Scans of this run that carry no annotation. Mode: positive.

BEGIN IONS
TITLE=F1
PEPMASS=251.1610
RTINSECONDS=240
128.9806 11
142.0451 9
151.1055 10
170.0151 11
174.1472 9
185.0972 14
193.0433 9
208.0963 12
212.0072 10
221.7482 11
233.1036 11
233.1442 18
249.1483 17
251.1584 100
END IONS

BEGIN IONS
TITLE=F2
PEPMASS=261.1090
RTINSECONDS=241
105.0619 25
118.0377 24
159.1631 16
183.1153 36
188.0874 23
191.0218 30
200.1499 40
223.1878 12
243.1541 33
261.1075 100
END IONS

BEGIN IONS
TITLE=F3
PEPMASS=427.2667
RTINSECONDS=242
110.0668 17
121.0950 15
133.1039 18
167.0700 18
200.0456 20
266.1040 18
285.1849 19
286.0829 18
345.1253 14
351.2189 16
358.1898 14
425.1602 19
425.2466 26
427.2663 100
END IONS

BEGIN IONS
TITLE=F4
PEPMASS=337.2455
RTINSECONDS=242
105.8508 42
126.0480 35
152.9310 37
169.0250 35
234.1955 37
249.7929 37
258.8596 45
279.2384 63
301.2159 30
303.6974 48
307.1404 37
319.0985 30
335.1872 81
337.2458 100
END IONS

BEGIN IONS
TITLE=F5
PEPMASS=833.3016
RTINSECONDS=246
129.0666 38
151.0371 36
175.1072 35
207.0652 35
211.1273 33
348.7173 41
357.1250 33
370.8570 33
390.9071 43
429.1376 38
550.1743 38
550.3004 34
830.6776 41
833.3035 100
END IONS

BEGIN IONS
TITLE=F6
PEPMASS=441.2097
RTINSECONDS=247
163.0454 13
193.0682 10
242.1127 11
259.2057 10
261.1026 11
305.1941 12
306.1126 10
329.9861 17
351.2151 10
407.2373 10
409.1069 11
425.1605 10
439.2176 11
441.2058 100
END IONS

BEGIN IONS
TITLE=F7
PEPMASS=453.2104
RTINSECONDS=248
142.9384 22
146.0891 19
148.1190 21
163.1065 23
171.0950 19
199.1153 23
215.1104 21
282.1219 21
296.7187 19
345.2478 18
392.9206 19
451.1846 33
451.2622 84
453.2152 100
END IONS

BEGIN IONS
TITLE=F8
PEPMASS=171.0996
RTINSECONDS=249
99.0395 33
101.0229 35
107.0784 80
108.0861 39
111.0410 100
111.0609 36
111.0774 36
115.0387 42
125.0975 92
129.0485 35
129.9794 34
130.0043 33
153.1256 40
171.1016 71
END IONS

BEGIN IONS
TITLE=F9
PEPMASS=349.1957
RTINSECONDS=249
97.0629 19
166.1219 14
231.0513 20
261.1060 13
263.0196 20
289.1375 17
291.1247 15
293.2090 14
311.2418 15
332.2169 13
344.0470 15
347.1657 25
347.2012 16
349.2005 100
END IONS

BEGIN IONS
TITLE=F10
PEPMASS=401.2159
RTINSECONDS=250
139.0723 33
149.0796 24
165.0821 29
227.1565 27
229.1464 26
247.1612 26
273.1493 33
277.1997 33
291.1916 28
319.8172 28
329.1588 24
341.1113 30
384.2041 25
401.2164 100
END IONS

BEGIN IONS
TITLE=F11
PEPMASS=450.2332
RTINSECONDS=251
111.0392 43
113.0601 30
155.0706 79
189.9699 31
225.1096 30
227.1251 52
275.0404 33
335.1613 30
345.1774 31
383.3660 41
432.1896 33
433.2022 100
434.2004 42
447.1988 34
END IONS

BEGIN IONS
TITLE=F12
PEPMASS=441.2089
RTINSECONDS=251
111.0398 13
163.0708 15
177.9283 14
227.1655 14
245.1100 17
247.1644 14
261.1035 16
346.9951 14
356.1404 14
400.1205 17
424.1896 15
436.4446 20
438.4966 15
441.2092 100
END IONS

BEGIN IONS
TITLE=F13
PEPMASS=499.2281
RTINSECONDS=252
133.0856 35
134.0884 14
175.0992 12
177.1071 25
188.1148 13
190.1153 12
199.1236 14
216.8651 17
247.0892 16
256.9742 13
261.1073 100
262.1133 13
386.1295 12
497.2393 25
END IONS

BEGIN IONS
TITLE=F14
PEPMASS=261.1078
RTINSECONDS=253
78.9457 6
109.0523 9
119.0408 10
125.0913 8
163.0097 7
171.0933 6
186.0433 8
199.9443 5
203.1055 8
233.1338 8
243.1757 13
259.1062 8
261.1099 100
END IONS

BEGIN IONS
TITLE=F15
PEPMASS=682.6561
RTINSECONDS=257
300.0568 95
361.2209 76
470.9550 80
520.2206 85
551.1879 79
559.6484 82
595.2028 85
611.3076 80
670.6316 85
679.0891 77
679.2966 83
679.9088 100
680.2357 77
681.1495 94
END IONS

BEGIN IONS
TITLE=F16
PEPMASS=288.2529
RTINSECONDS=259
81.8867 28
93.8585 27
121.0403 24
123.0828 26
140.0643 27
143.0143 29
161.2031 26
220.2010 30
222.2196 34
223.2204 28
251.2449 26
252.2301 100
253.2325 41
265.1148 24
END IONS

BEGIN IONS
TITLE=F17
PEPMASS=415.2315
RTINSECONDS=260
121.0600 13
139.8829 13
167.0747 17
171.1008 15
189.1150 17
227.1624 14
236.0968 17
263.0937 21
307.8734 14
338.2174 15
342.1411 13
357.0835 13
413.1269 14
415.2351 100
END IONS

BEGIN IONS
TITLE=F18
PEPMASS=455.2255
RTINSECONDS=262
115.9413 7
177.0879 7
209.0650 7
211.0840 9
223.1345 10
236.0358 8
237.9566 10
267.1084 7
289.1510 8
338.9317 9
429.7358 8
435.2607 7
437.2475 7
455.2268 100
END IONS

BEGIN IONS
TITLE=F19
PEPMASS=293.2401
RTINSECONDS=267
88.9726 19
143.1215 15
151.0713 17
160.1318 42
161.1324 32
174.0973 17
178.1539 15
187.9401 18
223.1283 16
249.2523 17
262.1165 15
277.2195 15
291.2458 17
293.2424 100
END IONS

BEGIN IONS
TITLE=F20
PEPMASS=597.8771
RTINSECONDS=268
133.0830 54
199.1274 72
210.1135 73
212.1293 58
221.1293 58
243.1519 100
265.1624 82
279.8399 58
280.1696 59
546.8696 56
587.8698 55
588.3572 60
595.3116 69
595.3484 64
END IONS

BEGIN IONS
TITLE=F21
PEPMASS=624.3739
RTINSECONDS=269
177.1100 100
221.1363 65
309.1917 54
338.8802 57
379.8128 50
415.2559 56
502.0938 56
590.7926 54
612.8482 49
613.5578 49
619.7051 90
621.0385 50
621.3411 56
621.3842 59
END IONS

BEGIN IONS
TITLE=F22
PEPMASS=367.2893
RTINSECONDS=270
117.0604 28
129.8977 21
193.1512 21
239.1400 22
279.2213 25
307.1965 21
331.0680 24
337.1096 22
347.2510 26
348.2493 32
365.1419 33
365.1489 22
365.2145 23
367.2909 100
END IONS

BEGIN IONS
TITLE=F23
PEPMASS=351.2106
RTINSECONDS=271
97.0454 22
125.8360 18
167.1020 15
253.1764 14
288.9651 13
292.0823 17
310.1511 14
313.1760 18
322.0779 16
330.7063 18
333.2480 13
335.2375 13
349.1526 18
351.2149 100
END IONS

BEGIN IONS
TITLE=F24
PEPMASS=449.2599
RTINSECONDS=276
93.0659 21
127.0397 20
145.1020 19
153.0837 17
163.1241 19
213.9356 16
221.1205 17
259.1500 17
264.2020 16
271.1531 16
383.1788 22
424.6722 17
431.1103 19
449.2633 100
END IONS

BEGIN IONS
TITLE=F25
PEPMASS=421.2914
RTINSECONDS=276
139.0512 47
182.0558 43
193.1124 46
210.1193 60
211.0290 58
219.1304 43
263.1453 51
331.2018 52
335.2195 48
339.0598 46
403.2882 48
419.2370 100
419.2738 65
419.3129 66
END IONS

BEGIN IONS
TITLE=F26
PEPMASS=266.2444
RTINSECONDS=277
108.0758 56
136.9356 73
139.1428 66
154.0876 69
174.0316 82
179.0184 100
190.0523 71
222.1071 60
231.0543 53
237.0182 60
248.1886 53
248.2450 82
249.1802 68
266.2453 92
END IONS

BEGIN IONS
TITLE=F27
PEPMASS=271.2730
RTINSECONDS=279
90.9243 17
135.0027 16
142.9622 14
143.0669 13
211.0957 15
230.1660 21
231.1089 18
234.1502 14
240.2356 86
251.2036 27
254.2414 27
255.1179 14
268.7992 14
271.2701 100
END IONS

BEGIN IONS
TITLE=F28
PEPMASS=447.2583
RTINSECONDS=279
159.0152 44
185.1137 44
210.1282 31
227.1334 36
241.1368 34
245.1405 65
260.1455 33
295.1410 31
299.1648 37
343.2983 32
373.1641 42
386.2433 40
400.2004 37
429.2503 100
END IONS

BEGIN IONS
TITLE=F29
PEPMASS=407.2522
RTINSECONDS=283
90.1045 22
107.1076 27
139.0630 25
168.0743 30
213.8309 22
239.0907 23
321.2424 22
344.2906 21
346.2060 22
364.2074 22
377.1223 21
405.2297 23
405.2585 50
407.2498 100
END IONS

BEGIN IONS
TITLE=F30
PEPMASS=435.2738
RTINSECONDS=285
121.0387 21
205.1215 17
209.0966 21
213.0866 16
230.1628 16
237.1591 17
251.1979 19
327.0825 16
335.2159 17
379.1810 17
416.2705 18
433.2189 31
433.2518 18
435.2749 100
END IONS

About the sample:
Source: Homo sapiens
Mass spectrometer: maXis
Study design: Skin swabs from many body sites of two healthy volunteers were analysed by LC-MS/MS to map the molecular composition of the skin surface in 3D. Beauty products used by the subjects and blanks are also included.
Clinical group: healthy
Material: skin swab
Method: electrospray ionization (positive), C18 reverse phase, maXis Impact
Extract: ethanol-water (1:1)
Project: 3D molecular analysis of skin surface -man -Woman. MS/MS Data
